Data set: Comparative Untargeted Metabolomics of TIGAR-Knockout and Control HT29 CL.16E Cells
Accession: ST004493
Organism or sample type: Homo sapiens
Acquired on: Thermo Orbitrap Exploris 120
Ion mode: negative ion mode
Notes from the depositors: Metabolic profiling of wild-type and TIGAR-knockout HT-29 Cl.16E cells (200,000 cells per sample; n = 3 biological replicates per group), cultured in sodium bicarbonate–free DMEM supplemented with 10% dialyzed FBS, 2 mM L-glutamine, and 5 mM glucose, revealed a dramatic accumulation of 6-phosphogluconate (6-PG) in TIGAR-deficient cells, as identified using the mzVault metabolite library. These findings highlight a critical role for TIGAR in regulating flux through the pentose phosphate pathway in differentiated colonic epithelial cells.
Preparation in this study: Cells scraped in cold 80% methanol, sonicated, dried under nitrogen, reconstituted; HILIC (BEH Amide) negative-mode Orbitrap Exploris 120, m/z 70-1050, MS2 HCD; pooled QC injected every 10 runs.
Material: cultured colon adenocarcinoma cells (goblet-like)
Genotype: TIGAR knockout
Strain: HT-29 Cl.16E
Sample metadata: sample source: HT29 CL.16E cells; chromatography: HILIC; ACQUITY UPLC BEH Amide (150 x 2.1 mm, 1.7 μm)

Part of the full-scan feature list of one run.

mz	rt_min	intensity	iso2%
795.0625	7.77	5.4e5	-
119.0170	7.77	5.8e6	-
1006.6555	7.77	6.1e5	-
833.2145	7.77	5.6e5	-
361.9065	7.78	5.6e5	-
100.9856	7.78	4.1e6	-
189.9427	7.78	7.5e5	-
714.7535	7.78	6.8e5	-
845.3910	7.78	5.4e5	-
588.7948	7.78	4.7e5	-
402.8717	7.79	1.8e6	-
80.0117	7.79	1.4e6	-
400.8852	7.79	9.7e5	-
936.0138	7.79	9.2e5	-
396.8935	7.79	8.6e5	-
896.0366	7.79	8.0e5	-
873.7115	7.79	7.7e5	-
805.7367	7.79	7.0e5	-
228.9394	7.79	5.9e5	-
931.3578	7.79	5.5e5	-
480.8527	7.79	5.7e6	-
202.9526	7.79	2.4e6	-
830.0494	7.79	1.3e6	-
295.9069	7.79	1.0e6	-
800.7247	7.79	7.5e5	-
159.0095	7.79	7.1e5	-
449.8430	7.79	6.7e5	-
923.3613	7.79	6.5e5	-
813.7340	7.79	6.3e5	-
684.1075	7.79	6.1e5	-
914.6942	7.79	5.7e5	-
184.9679	7.80	2.1e6	-
686.7770	7.80	1.9e6	-
310.9350	7.80	1.2e6	-
694.7598	7.80	9.7e5	-
145.9836	7.80	9.6e5	-
434.8550	7.80	8.8e5	-
732.7595	7.80	7.7e5	-
1004.1692	7.80	7.0e5	-
313.9177	7.80	6.6e5	-
944.6877	7.80	6.4e5	-
163.9634	7.80	6.2e5	-
768.0811	7.80	5.3e5	-
174.9656	7.80	5.2e5	-
336.9004	7.80	1.5e6	-
979.3409	7.80	1.4e6	-
449.8603	7.80	9.1e5	-
230.9275	7.80	8.0e5	-
737.4161	7.80	7.7e5	-
674.2674	7.80	7.5e5	-
304.9009	7.80	6.4e5	-
211.9529	7.80	6.4e5	-
222.9268	7.80	5.8e5	-
966.6802	7.80	5.0e5	-
825.7284	7.80	2.8e6	-
698.2725	7.80	1.8e6	-
772.7466	7.80	1.5e6	-
489.8530	7.80	8.9e5	-
932.6945	7.80	7.4e5	-
726.2554	7.80	5.3e5	-
936.3489	7.80	5.1e5	-
84.9907	7.80	4.6e5	-
229.9352	7.81	2.3e6	-
560.8178	7.81	8.4e5	-
944.3544	7.81	7.7e5	-
817.3969	7.81	7.6e5	-
979.6747	7.81	7.2e5	-
648.1180	7.81	6.4e5	-
911.7006	7.81	5.0e5	-
401.8705	7.81	4.6e6	-
878.7064	7.81	1.2e6	-
790.0725	7.81	1.1e6	-
845.7236	7.81	1.0e6	-
482.8709	7.81	8.5e5	-
808.7260	7.81	7.5e5	-
271.9377	7.81	5.8e5	-
484.8501	7.81	4.9e5	-
758.7531	7.82	6.0e6	-
983.6709	7.82	3.4e6	-
256.9268	7.82	2.6e6	-
718.2689	7.82	2.2e6	-
804.2368	7.82	1.7e6	-
824.2331	7.82	1.4e6	-
898.2048	7.82	9.9e5	-
81.9910	7.82	7.7e5	-
147.9628	7.82	6.0e5	-
779.7568	7.82	5.0e5	-
772.2442	7.82	1.9e6	-
792.2406	7.82	1.9e6	-
838.3903	7.82	1.0e6	-
96.9774	7.82	8.7e5	-
230.9475	7.82	7.4e5	-
877.2147	7.82	7.2e5	-
966.3446	7.82	5.7e5	-
751.7562	7.82	5.1e5	-
720.7641	7.82	4.8e5	-
683.4392	7.83	3.9e6	-
732.0915	7.83	3.1e6	-
838.0555	7.83	2.5e6	-
314.9000	7.83	2.3e6	-
719.2620	7.83	2.2e6	-
1003.6670	7.83	2.1e6	-
441.8635	7.83	1.9e6	-
203.0866	7.83	1.7e6	-
633.7949	7.83	1.6e6	-
789.7382	7.83	1.6e6	-
204.9706	7.83	1.4e6	-
442.8643	7.83	1.2e6	-
230.9361	7.83	1.2e6	-
79.8628	7.83	1.0e6	-
826.7285	7.83	1.0e6	-
732.4260	7.83	1.0e6	-
91.6367	7.83	1.0e6	-
803.0688	7.83	8.3e5	-
429.8794	7.83	6.7e5	-
661.7720	7.83	6.2e5	-
522.8633	7.83	6.2e5	-
376.8975	7.83	5.3e5	-
202.0788	7.83	5.0e6	-
296.9193	7.83	3.1e6	-
362.8904	7.83	3.0e6	-
767.4128	7.83	2.9e6	-
156.9550	7.83	1.7e6	-
270.9425	7.83	1.1e6	-
909.0336	7.83	8.1e5	-
759.7589	7.83	8.0e5	-
262.9194	7.83	6.0e5	-
706.7799	7.83	5.4e5	-
180.9914	7.83	5.4e5	-
909.3672	7.83	5.0e5	-
860.0461	7.84	2.7e6	-
944.0197	7.84	1.6e6	-
354.8917	7.84	6.8e5	-
963.1825	7.84	5.5e5	-
971.3344	7.84	4.7e5	-
560.3160	7.84	1.5e6	-
825.0593	7.84	1.1e6	-
96.9883	7.84	1.1e6	-
931.1907	7.84	9.1e5	-
873.3771	7.85	2.1e6	-
547.8280	7.85	1.6e6	-
966.0102	7.85	1.4e6	-
931.0237	7.85	1.1e6	-
264.9084	7.85	5.5e5	-
201.0710	7.85	5.3e5	-
82.0846	7.85	5.0e5	-
950.6848	7.85	3.2e6	-
468.8550	7.85	2.1e6	-
166.9574	7.85	1.4e6	-
767.7492	7.85	9.6e5	-
895.7024	7.85	9.1e5	-
838.7244	7.85	7.6e5	-
586.8171	7.85	6.1e5	-
163.9635	7.85	5.7e5	-
335.3979	7.85	5.5e5	-
726.7760	7.85	5.4e5	-
889.7123	7.85	5.2e5	-
719.7643	7.85	2.4e6	-
134.9731	7.85	1.9e6	-
845.2225	7.85	1.1e6	-
858.7160	7.85	7.0e5	-
844.7208	7.86	5.5e6	-
897.7030	7.86	4.5e6	-
864.7172	7.86	3.4e6	-
789.4035	7.86	3.3e6	-
802.7345	7.86	3.0e6	-
190.9550	7.86	2.2e6	-
613.2980	7.86	2.0e6	-
771.2509	7.86	1.9e6	-
376.9061	7.86	1.5e6	-
269.9278	7.86	1.3e6	-
646.7890	7.86	1.3e6	-
416.8988	7.86	1.1e6	-
1001.3316	7.86	1.0e6	-
877.7069	7.86	4.7e6	-
754.0820	7.86	3.3e6	-
970.6812	7.86	2.9e6	-
686.2764	7.86	2.3e6	-
739.2585	7.86	2.0e6	-
1014.6699	7.86	1.9e6	-
692.7815	7.86	1.4e6	-
144.9755	7.86	1.1e6	-
878.2086	7.86	1.1e6	-
984.1728	7.86	1.0e6	-
754.4167	7.86	9.9e5	-
641.7773	7.86	9.6e5	-
719.0951	7.86	8.6e5	-
760.7529	7.86	8.5e5	-
866.7163	7.86	8.4e5	-
351.8892	7.86	7.5e5	-
707.7698	7.86	7.4e5	-
749.7606	7.86	6.1e5	-
103.4106	7.86	5.7e5	-
874.0456	7.86	5.6e5	-
119.0170	7.87	5.4e6	-
453.8497	7.87	3.0e6	-
368.3831	7.87	2.8e6	-
895.3675	7.87	2.3e6	-
526.8283	7.87	2.2e6	-
633.2943	7.87	2.0e6	-
